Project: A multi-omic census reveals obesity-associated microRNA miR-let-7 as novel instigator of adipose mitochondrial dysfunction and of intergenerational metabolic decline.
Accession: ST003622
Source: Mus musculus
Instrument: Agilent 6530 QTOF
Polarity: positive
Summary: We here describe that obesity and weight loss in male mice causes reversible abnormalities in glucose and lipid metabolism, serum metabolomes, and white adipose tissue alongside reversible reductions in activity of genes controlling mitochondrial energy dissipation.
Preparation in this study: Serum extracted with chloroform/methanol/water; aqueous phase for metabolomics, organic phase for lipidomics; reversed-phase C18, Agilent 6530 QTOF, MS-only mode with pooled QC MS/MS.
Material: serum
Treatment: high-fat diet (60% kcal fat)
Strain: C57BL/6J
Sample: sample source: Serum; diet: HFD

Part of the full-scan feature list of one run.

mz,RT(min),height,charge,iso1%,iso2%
227.948,0.95,8.6e2,-,-,-
546.612,0.95,8.4e2,-,-,-
428.696,0.95,8.1e2,-,-,-
860.566,0.95,7.8e2,-,-,-
450.663,0.95,7.1e2,-,-,-
624.542,0.95,6.8e2,-,-,-
566.584,0.95,6.8e2,-,-,-
309.131,0.96,3.6e3,-,-,-
378.927,0.96,3.3e3,-,-,-
263.011,0.96,3.1e3,-,-,-
494.843,0.96,3.0e3,-,-,-
177.134,0.96,2.2e3,-,-,-
214.058,0.96,2.1e3,-,-,-
372.739,0.96,1.8e3,-,-,-
430.697,0.96,1.6e3,-,-,-
432.696,0.96,1.5e3,-,-,-
350.049,0.96,1.2e3,-,-,-
441.075,0.96,1.2e3,-,-,-
84.046,0.96,1.1e3,-,-,-
488.657,0.96,8.7e2,-,-,-
109.028,0.96,8.6e2,-,-,-
434.690,0.96,7.9e2,-,-,-
670.726,0.96,7.6e2,-,-,-
74.061,0.96,7.6e2,-,-,-
245.075,0.96,3.9e3,-,-,-
148.004,0.96,3.4e3,-,-,-
376.932,0.96,3.4e3,-,-,-
378.925,0.96,2.7e3,-,-,-
85.029,0.96,2.5e3,-,-,-
102.056,0.96,2.0e3,-,-,-
126.022,0.96,1.5e3,-,-,-
186.073,0.96,1.3e3,-,-,-
98.986,0.96,1.0e3,-,-,-
69.034,0.96,8.9e2,-,-,-
99.044,0.96,7.7e2,-,-,-
446.674,0.96,7.5e2,-,-,-
846.589,0.96,7.4e2,-,-,-
610.761,0.96,7.3e2,-,-,-
127.039,0.97,3.5e3,-,-,-
221.186,0.97,2.3e3,-,-,-
163.061,0.97,2.0e3,-,-,-
97.029,0.97,1.9e3,-,-,-
159.075,0.97,1.5e3,-,-,-
408.008,0.97,1.2e3,-,-,-
321.131,0.97,1.1e3,-,-,-
380.921,0.97,1.1e3,-,-,-
325.114,0.97,9.2e2,-,-,-
254.151,0.97,7.4e2,-,-,-
137.071,0.97,3.9e3,-,-,-
103.040,0.97,1.6e3,-,-,-
388.714,0.97,1.1e3,-,-,-
552.801,0.97,9.6e2,-,-,-
102.089,0.97,9.3e2,-,-,-
512.812,0.97,8.2e2,-,-,-
129.064,0.97,7.5e2,-,-,-
562.586,0.97,7.0e2,-,-,-
279.192,0.98,2.8e3,1,21,-
292.199,0.98,2.4e3,-,-,-
263.076,0.98,1.6e3,-,-,-
151.144,0.98,1.5e3,-,-,-
448.668,0.98,1.1e3,-,-,-
390.711,0.98,1.0e3,-,-,-
316.113,0.99,1.5e3,-,-,-
374.737,0.99,1.3e3,-,-,-
191.148,0.99,1.0e3,-,-,-
83.022,0.99,2.8e3,-,-,-
301.171,0.99,7.5e2,-,-,-
449.077,1.00,3.7e3,1,26,-
471.061,1.00,2.7e3,1,23,-
493.040,1.00,1.8e3,-,-,-
185.094,1.00,1.5e3,-,-,-
320.223,1.00,1.5e3,-,-,-
572.981,1.00,8.6e2,-,-,-
342.065,1.00,8.2e2,-,-,-
129.068,1.00,6.8e2,-,-,-
261.010,1.00,4.0e3,-,-,-
122.065,1.00,2.3e3,-,-,-
152.027,1.00,1.9e3,-,-,-
298.101,1.00,1.6e3,-,-,-
125.021,1.00,1.5e3,-,-,-
163.064,1.00,1.4e3,-,-,-
334.943,1.00,9.5e2,-,-,-
508.818,1.00,7.5e2,-,-,-
276.121,1.01,3.1e3,-,-,-
365.106,1.01,1.4e3,-,-,-
176.042,1.01,1.3e3,-,-,-
335.094,1.01,1.2e3,-,-,-
334.121,1.01,1.1e3,-,-,-
197.002,1.01,8.2e2,-,-,-
138.053,1.01,4.0e3,-,-,-
285.129,1.01,3.0e3,-,-,-
90.055,1.01,2.4e3,-,-,-
58.066,1.01,2.0e3,-,-,-
130.084,1.01,1.9e3,-,-,-
200.070,1.01,1.8e3,-,-,-
150.114,1.01,8.5e2,-,-,-
460.902,1.01,7.4e2,-,-,-
244.079,1.02,2.3e3,-,-,-
158.041,1.02,1.9e3,-,-,-
200.859,1.02,1.3e3,-,-,-
214.836,1.02,1.1e3,-,-,-
221.187,1.02,7.6e2,-,-,-
306.190,1.02,7.2e2,-,-,-
361.154,1.02,7.0e2,-,-,-
115.038,1.02,3.4e3,-,-,-
323.005,1.02,2.5e3,-,-,-
173.044,1.02,1.4e3,-,-,-
380.929,1.02,1.2e3,-,-,-
357.251,1.02,1.1e3,-,-,-
172.030,1.02,9.7e2,-,-,-
498.835,1.02,9.0e2,-,-,-
330.752,1.02,7.7e2,-,-,-
160.038,1.02,7.2e2,-,-,-
191.043,1.03,2.5e3,-,-,-
258.816,1.03,1.5e3,-,-,-
209.018,1.03,1.2e3,-,-,-
272.796,1.03,1.2e3,-,-,-
212.840,1.03,1.1e3,-,-,-
280.089,1.03,9.4e2,-,-,-
309.142,1.03,8.1e2,-,-,-
232.061,1.04,2.8e3,-,-,-
254.823,1.04,2.2e3,-,-,-
176.113,1.04,1.8e3,-,-,-
248.033,1.04,1.4e3,-,-,-
369.250,1.04,9.6e2,-,-,-
446.671,1.04,9.3e2,-,-,-
510.820,1.04,8.9e2,-,-,-
448.664,1.04,8.2e2,-,-,-
338.799,1.04,7.3e2,-,-,-
668.720,1.04,7.0e2,-,-,-
274.792,1.04,6.8e2,-,-,-
188.128,1.04,4.2e3,-,-,-
198.090,1.04,3.9e3,-,-,-
196.866,1.04,3.8e3,-,-,-
221.030,1.04,1.7e3,-,-,-
64.081,1.04,1.6e3,-,-,-
148.080,1.04,1.5e3,-,-,-
171.074,1.04,1.2e3,-,-,-
273.047,1.04,1.1e3,-,-,-
388.205,1.04,1.0e3,-,-,-
159.110,1.04,9.4e2,-,-,-
344.984,1.05,2.2e3,-,-,-
287.122,1.05,2.1e3,-,-,-
467.185,1.05,1.7e3,-,-,-
247.130,1.05,1.6e3,-,-,-
273.051,1.05,1.3e3,-,-,-
258.819,1.05,1.3e3,-,-,-
98.060,1.05,1.2e3,-,-,-
340.796,1.05,1.0e3,-,-,-
347.020,1.05,8.8e2,-,-,-
490.652,1.05,8.2e2,-,-,-
185.959,1.05,7.1e2,-,-,-
546.617,1.05,6.9e2,-,-,-
129.078,1.05,4.1e3,-,-,-
367.140,1.05,3.0e3,-,-,-
197.090,1.05,2.6e3,-,-,-
222.880,1.05,2.3e3,-,-,-
140.903,1.05,1.5e3,-,-,-
312.784,1.05,1.2e3,-,-,-
518.856,1.05,1.1e3,-,-,-
251.155,1.05,9.7e2,-,-,-
232.144,1.05,9.7e2,-,-,-
330.075,1.05,8.4e2,-,-,-
576.816,1.05,7.6e2,-,-,-
205.061,1.06,2.5e3,-,-,-
402.941,1.06,2.3e3,1,17,46
382.217,1.06,1.7e3,-,-,-
369.005,1.06,8.6e2,-,-,-
176.164,1.06,3.9e3,-,-,-
155.055,1.06,3.3e3,-,-,-
261.015,1.06,2.5e3,-,-,-
222.882,1.06,2.1e3,-,-,-
180.898,1.06,1.6e3,-,-,-
127.042,1.06,1.3e3,-,-,-
255.099,1.06,1.2e3,-,-,-
456.712,1.06,1.0e3,-,-,-
411.115,1.06,8.5e2,-,-,-
104.992,1.06,7.3e2,-,-,-
578.820,1.06,7.3e2,-,-,-
271.041,1.07,1.8e3,-,-,-
280.842,1.07,1.6e3,-,-,-
460.894,1.07,1.1e3,-,-,-
191.144,1.07,9.3e2,-,-,-
520.855,1.07,8.9e2,-,-,-
123.058,1.07,8.2e2,-,-,-
208.893,1.07,7.9e2,-,-,-
120.988,1.07,1.6e3,-,-,-
231.130,1.07,1.3e3,-,-,-
214.057,1.07,1.1e3,-,-,-
152.029,1.07,9.9e2,-,-,-
238.854,1.07,9.6e2,-,-,-
296.818,1.07,9.4e2,-,-,-
432.012,1.07,7.6e2,-,-,-
174.109,1.07,7.2e2,-,-,-
247.022,1.08,1.8e3,-,-,-
259.095,1.08,1.2e3,-,-,-
282.837,1.08,1.2e3,-,-,-
280.092,1.08,9.7e2,-,-,-
119.016,1.08,3.8e3,-,-,-
150.111,1.08,2.6e3,-,-,-
206.894,1.08,1.3e3,-,-,-
120.098,1.08,9.2e2,-,-,-
232.905,1.08,6.9e2,-,-,-
484.278,1.09,3.4e3,-,-,-
221.026,1.09,1.4e3,-,-,-
186.073,1.09,1.3e3,-,-,-
959.961,1.09,9.8e2,-,-,-
427.098,1.09,9.3e2,-,-,-
230.118,1.09,9.1e2,-,-,-
523.922,1.09,8.6e2,-,-,-
253.027,1.09,7.7e2,-,-,-
134.077,1.09,7.6e2,-,-,-
647.855,1.09,7.1e2,-,-,-
185.039,1.10,2.4e3,-,-,-
293.178,1.10,2.0e3,-,-,-
529.933,1.10,1.2e3,-,-,-
465.148,1.10,1.2e3,-,-,-
567.906,1.10,1.1e3,-,-,-
625.866,1.10,9.9e2,-,-,-
158.960,1.10,9.4e2,-,-,-
258.110,1.10,7.8e2,-,-,-
525.925,1.10,6.9e2,-,-,-
507.952,1.10,3.0e3,-,-,-
511.985,1.10,3.0e3,-,-,-
739.096,1.10,2.1e3,1,29,-
414.017,1.10,2.1e3,-,-,-
170.089,1.10,2.0e3,-,-,-
451.991,1.10,2.0e3,-,-,-
761.080,1.10,1.9e3,-,-,-
533.967,1.10,1.9e3,-,-,-
509.949,1.10,1.8e3,-,-,-
695.133,1.10,1.3e3,-,-,-
591.922,1.10,1.2e3,-,-,-
819.040,1.10,1.1e3,-,-,-
142.052,1.10,1.1e3,-,-,-
531.931,1.10,8.8e2,-,-,-
99.043,1.10,7.4e2,-,-,-
623.874,1.10,7.0e2,-,-,-
156.075,1.11,3.3e3,-,-,-
572.098,1.11,3.0e3,1,22,-
717.115,1.11,2.1e3,1,34,-
490.003,1.11,1.9e3,-,-,-
90.977,1.11,1.7e3,-,-,-
465.972,1.11,1.5e3,-,-,-
88.076,1.11,1.1e3,-,-,-
217.116,1.11,1.1e3,-,-,-
106.170,1.11,1.1e3,-,-,-
471.976,1.11,8.6e2,-,-,-
705.809,1.11,6.7e2,-,-,-
943.991,1.11,1.7e3,-,-,-
220.031,1.11,1.1e3,-,-,-
280.846,1.11,9.6e2,-,-,-
346.199,1.11,9.5e2,-,-,-
137.066,1.11,8.7e2,-,-,-
327.128,1.11,7.7e2,-,-,-
165.012,1.12,2.1e3,-,-,-
261.012,1.12,2.0e3,-,-,-
350.073,1.12,1.1e3,-,-,-
565.910,1.12,9.8e2,-,-,-
376.926,1.12,8.7e2,-,-,-
206.155,1.12,1.4e3,-,-,-
158.965,1.12,1.3e3,-,-,-
158.001,1.12,1.1e3,-,-,-
162.985,1.12,9.8e2,-,-,-
523.935,1.12,9.1e2,-,-,-
158.036,1.12,6.9e2,-,-,-
357.153,1.13,2.4e3,-,-,-
472.204,1.13,1.5e3,-,-,-
324.033,1.13,1.2e3,-,-,-
349.165,1.13,2.5e3,-,-,-
174.089,1.13,1.8e3,-,-,-
375.159,1.13,1.4e3,-,-,-
197.051,1.13,1.3e3,-,-,-
277.104,1.13,8.3e2,-,-,-
174.148,1.14,1.5e3,-,-,-
247.166,1.14,1.4e3,-,-,-
64.104,1.14,7.3e2,-,-,-
281.166,1.14,7.0e2,-,-,-
141.067,1.15,4.0e3,-,-,-
148.091,1.15,2.3e3,-,-,-
548.037,1.15,9.7e2,-,-,-
430.009,1.15,8.4e2,-,-,-
375.053,1.16,2.6e3,-,-,-
258.932,1.16,2.6e3,-,-,-
215.017,1.16,1.9e3,-,-,-
194.968,1.16,1.8e3,-,-,-
148.961,1.16,1.6e3,-,-,-
298.948,1.16,1.5e3,-,-,-
356.975,1.16,1.4e3,-,-,-
427.090,1.16,1.1e3,-,-,-
409.027,1.16,7.2e2,-,-,-
570.021,1.16,7.0e2,-,-,-
439.013,1.16,6.9e2,-,-,-
236.997,1.16,1.9e3,-,-,-
157.011,1.16,1.8e3,-,-,-
103.039,1.16,1.8e3,-,-,-
172.960,1.16,1.3e3,-,-,-
190.946,1.16,1.2e3,-,-,-
505.998,1.16,1.1e3,-,-,-
274.918,1.16,1.0e3,-,-,-
177.039,1.16,8.8e2,-,-,-
200.052,1.16,8.3e2,-,-,-
214.012,1.16,7.8e2,-,-,-
408.029,1.17,3.2e3,-,-,-
192.032,1.17,2.5e3,-,-,-
358.115,1.17,1.7e3,-,-,-
334.994,1.17,1.5e3,-,-,-
564.030,1.17,1.3e3,-,-,-
588.089,1.17,1.3e3,1,27,-
586.008,1.17,1.2e3,-,-,-
342.908,1.17,8.2e2,-,-,-
161.273,1.17,8.0e2,-,-,-
359.056,1.17,6.9e2,-,-,-
161.239,1.17,1.6e3,-,-,-
193.096,1.17,1.2e3,-,-,-
196.864,1.17,1.1e3,-,-,-
150.999,1.17,1.0e3,-,-,-
101.061,1.18,2.4e3,-,-,-
385.097,1.18,8.5e2,-,-,-
186.083,1.18,2.2e3,-,-,-
318.971,1.18,1.7e3,-,-,-
384.125,1.18,9.8e2,-,-,-
189.125,1.19,3.6e3,-,-,-
323.008,1.19,2.2e3,-,-,-
256.822,1.19,6.8e2,-,-,-
211.106,1.20,2.6e3,1,19,-
217.135,1.20,2.5e3,-,-,-
241.080,1.20,2.0e3,-,-,-
98.919,1.20,7.3e2,-,-,-
323.003,1.20,2.0e3,-,-,-
222.881,1.20,1.1e3,-,-,-
301.111,1.20,9.3e2,-,-,-
314.086,1.20,9.1e2,-,-,-
55.055,1.21,1.7e3,-,-,-
400.072,1.21,1.0e3,-,-,-
384.117,1.21,9.9e2,-,-,-
187.050,1.21,1.3e3,-,-,-
402.945,1.21,9.3e2,-,-,-
283.037,1.21,8.2e2,-,-,-
314.082,1.21,7.3e2,-,-,-
146.093,1.22,4.3e3,-,-,-
74.025,1.22,7.1e2,-,-,-
277.967,1.22,6.8e2,-,-,-
251.159,1.22,2.0e3,-,-,-
263.168,1.22,1.5e3,-,-,-
209.091,1.22,1.2e3,-,-,-
121.140,1.23,2.6e3,-,-,-
249.152,1.23,1.6e3,-,-,-
250.140,1.23,1.3e3,-,-,-
289.037,1.23,1.1e3,-,-,-
198.860,1.23,7.2e2,-,-,-
136.051,1.23,1.6e3,-,-,-
427.096,1.23,8.8e2,-,-,-
144.100,1.23,8.6e2,-,-,-
402.956,1.23,8.6e2,-,-,-
450.995,1.23,7.8e2,-,-,-
171.017,1.24,2.6e3,-,-,-
172.041,1.24,2.5e3,-,-,-
221.006,1.24,1.6e3,-,-,-
245.075,1.24,1.5e3,-,-,-
212.978,1.24,1.5e3,-,-,-
158.001,1.24,1.5e3,-,-,-
310.951,1.24,1.2e3,-,-,-
234.982,1.24,1.2e3,-,-,-
224.131,1.24,9.8e2,-,-,-
106.169,1.24,8.5e2,-,-,-
212.079,1.24,8.4e2,-,-,-
371.049,1.24,7.4e2,-,-,-
172.038,1.24,2.3e3,-,-,-
248.065,1.24,2.3e3,-,-,-
170.039,1.24,1.7e3,-,-,-
336.125,1.24,1.4e3,-,-,-
206.968,1.24,1.3e3,-,-,-
192.026,1.24,1.2e3,-,-,-
270.934,1.24,1.0e3,-,-,-
463.091,1.24,9.4e2,-,-,-
90.055,1.25,4.2e3,-,-,-
289.137,1.25,2.3e3,-,-,-
318.966,1.25,1.4e3,-,-,-
248.951,1.25,1.1e3,-,-,-
206.102,1.25,8.3e2,-,-,-
261.016,1.25,7.1e2,-,-,-
236.983,1.25,7.0e2,-,-,-
177.025,1.26,3.1e3,-,-,-
186.079,1.26,1.4e3,-,-,-
318.094,1.26,1.2e3,-,-,-
88.076,1.26,9.0e2,-,-,-
382.133,1.26,1.5e3,-,-,-
453.171,1.26,9.5e2,-,-,-
205.116,1.26,6.8e2,-,-,-
477.171,1.27,3.7e3,1,23,-
266.056,1.27,3.0e3,-,-,-
367.159,1.27,2.2e3,-,-,-
324.101,1.27,2.2e3,-,-,-
385.093,1.27,1.0e3,-,-,-
357.220,1.27,8.4e2,-,-,-
104.070,1.27,7.5e2,-,-,-
139.050,1.27,3.5e3,-,-,-
341.156,1.27,2.9e3,-,-,-
345.176,1.27,2.7e3,-,-,-
